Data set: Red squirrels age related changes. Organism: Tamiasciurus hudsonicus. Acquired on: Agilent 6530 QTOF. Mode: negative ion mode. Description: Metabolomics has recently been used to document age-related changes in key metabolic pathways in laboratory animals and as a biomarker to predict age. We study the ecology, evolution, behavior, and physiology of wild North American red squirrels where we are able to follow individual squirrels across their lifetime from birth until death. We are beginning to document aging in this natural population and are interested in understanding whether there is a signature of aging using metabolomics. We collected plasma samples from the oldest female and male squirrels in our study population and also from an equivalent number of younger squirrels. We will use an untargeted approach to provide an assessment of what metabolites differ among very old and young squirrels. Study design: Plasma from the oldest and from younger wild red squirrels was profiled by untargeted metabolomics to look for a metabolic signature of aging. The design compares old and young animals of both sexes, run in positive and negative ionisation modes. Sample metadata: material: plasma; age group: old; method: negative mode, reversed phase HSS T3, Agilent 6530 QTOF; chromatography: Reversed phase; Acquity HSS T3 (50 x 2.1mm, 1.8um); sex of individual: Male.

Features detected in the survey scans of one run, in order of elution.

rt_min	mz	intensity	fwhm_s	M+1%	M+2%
4.06	345.019	2.2e3	16	-	-
4.07	409.926	8.2e3	14	17	67
4.07	369.015	3.6e3	15	19	-
4.08	447.901	4.1e3	11	-	-
4.08	230.996	3.8e3	8	10	-
4.08	615.095	3.1e3	12	32	19
4.08	323.034	2.0e3	14	27	-
4.09	375.033	3.8e3	13	-	-
4.09	609.079	3.6e3	7	29	-
4.09	109.029	2.0e3	10	-	-
4.10	901.162	7.4e3	5	43	21
4.10	383.030	4.1e3	13	-	-
4.10	175.024	4.0e3	14	-	-
4.10	327.072	2.7e3	5	-	-
4.10	625.053	2.2e3	11	34	19
4.10	624.043	2.1e3	6	-	-
4.11	321.038	4.4e3	15	-	-
4.11	265.075	4.3e3	13	-	-
4.11	113.020	3.3e3	11	-	-
4.12	343.020	5.4e3	17	-	-
4.12	567.045	2.4e3	7	27	-
4.14	255.822	4.8e3	26	-	-
4.14	197.807	2.2e3	16	-	-
4.14	195.811	2.1e3	14	-	-
4.15	259.816	2.4e3	7	-	-
4.17	137.024	3.5e3	6	-	-
4.18	190.054	1.1e4	5	-	-
4.18	224.055	2.1e3	7	-	-
4.20	245.129	1.2e4	5	16	4
4.21	291.134	4.2e3	5	24	-
4.21	281.105	2.4e3	6	24	37
4.21	179.043	3.7e3	16	-	-
4.22	164.836	2.5e3	26	-	-
4.26	131.071	2.1e3	8	-	-
4.27	247.028	9.9e3	7	-	-
4.33	222.076	1.2e4	5	12	-
4.34	305.041	2.7e3	8	-	-
4.35	337.054	7.8e3	12	16	-
4.35	539.140	2.8e3	4	30	-
4.41	143.070	2.6e3	4	-	-
4.42	187.059	4.6e3	5	-	-
4.44	289.897	2.8e3	7	-	-
4.44	411.040	1.7e3	7	-	-
4.45	291.893	2.8e3	8	-	-
4.45	275.102	1.8e3	20	-	-
4.46	281.100	8.4e3	7	-	-
4.46	187.014	5.9e3	10	-	-
4.47	127.040	1.9e3	5	-	-
4.48	371.098	2.6e3	4	20	-
4.49	189.011	2.1e3	11	-	-
4.50	254.929	1.9e3	8	-	-
4.51	265.030	1.8e3	10	-	-
4.56	153.019	8.8e3	17	9	-
4.56	300.019	2.5e3	21	-	-
4.57	205.839	1.8e3	22	-	-
4.57	967.004	1.7e3	300	-	-
4.60	207.836	1.8e3	13	-	-
4.61	310.985	3.5e3	16	-	-
4.62	163.040	3.3e3	22	-	-
4.64	345.119	6.1e3	5	16	-
4.66	335.092	2.4e3	6	-	-
4.66	265.078	2.2e3	14	-	-
4.71	259.129	8.8e3	10	15	-
4.71	131.071	8.1e3	7	9	-
4.71	174.955	4.9e3	43	-	-
4.76	203.002	3.8e3	6	-	-
4.77	244.996	6.8e3	14	-	-
4.77	219.123	3.0e3	9	15	-
4.78	109.065	1.9e3	5	-	-
4.80	249.088	4.6e3	8	15	-
4.80	178.977	1.9e3	43	-	-
4.83	158.082	2.8e3	7	-	-
4.84	197.043	1.0e4	13	9	-
4.84	245.005	9.0e3	10	-	-
4.85	255.822	6.1e3	12	10	94
4.85	187.014	2.9e3	7	-	-
4.85	259.816	2.0e3	13	-	-
4.86	444.038	4.1e3	7	-	-
4.86	281.100	5.3e3	7	15	-
4.86	147.066	1.7e3	8	-	-
4.87	291.894	3.5e3	9	-	-
4.88	308.113	1.1e4	8	24	6
4.88	289.897	3.7e3	9	-	-
4.90	199.804	6.0e3	8	-	-
4.90	339.896	3.2e3	8	-	-
4.91	165.024	2.0e3	8	-	-
4.91	525.119	1.8e3	7	-	-
4.91	392.067	1.7e3	9	-	-
4.91	437.050	2.3e3	8	-	-
4.91	441.062	2.1e3	7	-	-
4.91	481.975	1.9e3	7	-	-
4.92	134.061	1.0e4	8	10	-
4.92	580.131	5.2e3	6	29	-
4.92	238.007	4.3e3	9	12	-
4.92	531.135	3.0e3	8	-	-
4.92	557.260	2.8e3	4	30	-
4.92	574.114	2.5e3	6	38	-
4.92	305.921	1.8e3	9	-	-
4.93	195.810	1.1e4	8	-	-
4.93	236.009	1.1e4	10	-	-
